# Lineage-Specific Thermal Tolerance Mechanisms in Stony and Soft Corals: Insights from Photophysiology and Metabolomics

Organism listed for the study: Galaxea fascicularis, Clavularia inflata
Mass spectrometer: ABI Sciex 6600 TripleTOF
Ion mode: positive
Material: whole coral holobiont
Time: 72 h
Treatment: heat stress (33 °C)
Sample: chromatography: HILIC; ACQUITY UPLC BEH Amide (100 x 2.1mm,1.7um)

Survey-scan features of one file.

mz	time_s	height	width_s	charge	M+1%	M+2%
405.277	53	1.1e7	6	1	25	-
307.227	53	9.5e6	4	1	19	-
393.300	53	8.6e6	5	1	32	-
417.298	53	6.2e6	4	1	26	21
397.295	53	5.7e6	3	-	-	-
331.299	53	4.6e6	4	-	-	-
279.232	53	4.5e6	4	-	-	-
254.129	53	4.5e6	16	-	-	-
349.310	53	4.4e6	4	-	-	-
325.237	53	3.6e6	3	-	-	-
289.216	53	3.0e6	4	-	-	-
597.392	53	2.8e6	3	-	-	-
615.405	53	2.6e6	4	1	39	-
230.140	53	2.5e6	21	-	-	-
844.520	53	2.3e6	3	-	-	-
177.127	53	1.4e6	13	-	-	-
347.221	53	1.4e6	8	-	-	-
233.154	53	1.1e6	20	-	-	-
314.211	53	1.1e6	3	-	-	-
155.010	54	6.7e6	7	-	-	-
98.984	54	5.7e6	7	-	-	-
818.504	54	4.8e6	3	-	-	-
422.303	54	4.1e6	6	-	-	-
362.248	54	3.3e6	57	-	-	-
631.436	54	2.9e6	5	1	60	-
820.518	54	2.8e6	3	1	41	-
633.416	54	1.4e6	4	-	-	-
257.128	54	1.3e6	7	-	-	-
701.945	54	1.3e6	3	2	98	-
823.461	54	1.3e6	7	-	-	-
436.320	54	1.0e6	5	-	-	-
605.421	55	5.6e6	5	1	45	-
406.259	55	5.6e6	11	1	29	-
405.261	55	4.2e6	4	-	-	-
574.432	55	3.3e6	10	1	46	-
277.227	55	3.0e6	3	-	-	-
196.170	55	3.0e6	3	-	-	-
231.174	55	2.9e6	5	-	-	-
349.199	55	2.3e6	5	-	-	-
261.108	55	2.1e6	3	-	-	-
268.300	55	2.0e6	5	-	-	-
268.145	55	1.5e6	16	-	-	-
733.430	55	1.4e6	4	-	-	-
373.273	55	8.5e5	8	-	-	-
249.185	55	5.7e6	5	1	18	-
179.143	55	3.6e6	7	-	-	-
588.411	55	3.3e6	3	-	-	-
329.248	55	3.1e6	5	-	-	-
137.060	55	2.5e6	5	-	-	-
158.118	55	2.4e6	7	-	-	-
437.288	55	1.9e6	3	-	-	-
195.138	55	1.8e6	6	-	-	-
460.269	55	1.5e6	17	-	-	-
110.097	55	1.4e6	78	-	-	-
319.263	55	1.3e6	3	-	-	-
387.252	55	1.3e6	7	-	-	-
444.275	55	1.3e6	3	-	-	-
806.584	55	1.2e6	3	-	-	-
807.467	55	1.2e6	3	-	-	-
285.185	55	9.9e5	8	-	-	-
347.258	56	9.1e6	7	1	21	-
363.289	56	7.8e6	6	1	24	-
476.301	56	3.8e6	5	1	39	-
140.107	56	2.9e6	77	-	-	-
293.284	56	2.6e6	6	-	-	-
423.326	56	1.9e6	5	-	-	-
379.284	56	1.7e6	8	-	-	-
597.418	56	8.7e5	4	-	-	-
272.201	57	9.5e6	7	1	17	-
321.279	57	8.4e6	6	1	25	-
303.268	57	7.5e6	5	1	25	-
293.211	57	7.4e6	6	1	22	-
389.266	57	6.2e6	5	-	-	-
251.201	57	5.3e6	6	1	19	-
516.426	57	5.0e6	3	-	-	-
441.227	57	3.3e6	3	-	-	-
560.416	57	1.9e6	10	-	-	-
291.195	57	1.6e6	25	-	-	-
343.114	57	1.5e6	4	-	-	-
189.002	57	1.1e6	8	-	-	-
611.288	57	1.0e6	6	-	-	-
831.557	57	9.4e5	13	-	-	-
830.594	57	8.8e5	12	-	-	-
369.264	57	6.8e6	5	-	-	-
579.188	57	1.8e6	9	1	46	-
207.124	57	1.7e6	11	-	-	-
273.185	57	1.4e6	13	-	-	-
421.293	57	1.3e6	3	-	-	-
162.969	57	1.0e6	7	-	-	-
97.040	58	2.8e6	5	-	-	-
395.145	58	2.6e6	4	-	-	-
502.410	58	2.3e6	4	-	-	-
833.573	58	2.0e6	24	1	62	-
425.338	58	1.3e6	5	-	-	-
99.081	58	1.3e6	71	-	-	-
90.055	58	9.4e5	3	-	-	-
325.216	58	8.9e5	6	-	-	-
488.395	59	3.2e6	4	1	43	-
569.384	59	2.6e6	13	1	44	-
176.985	59	2.6e6	11	-	-	-
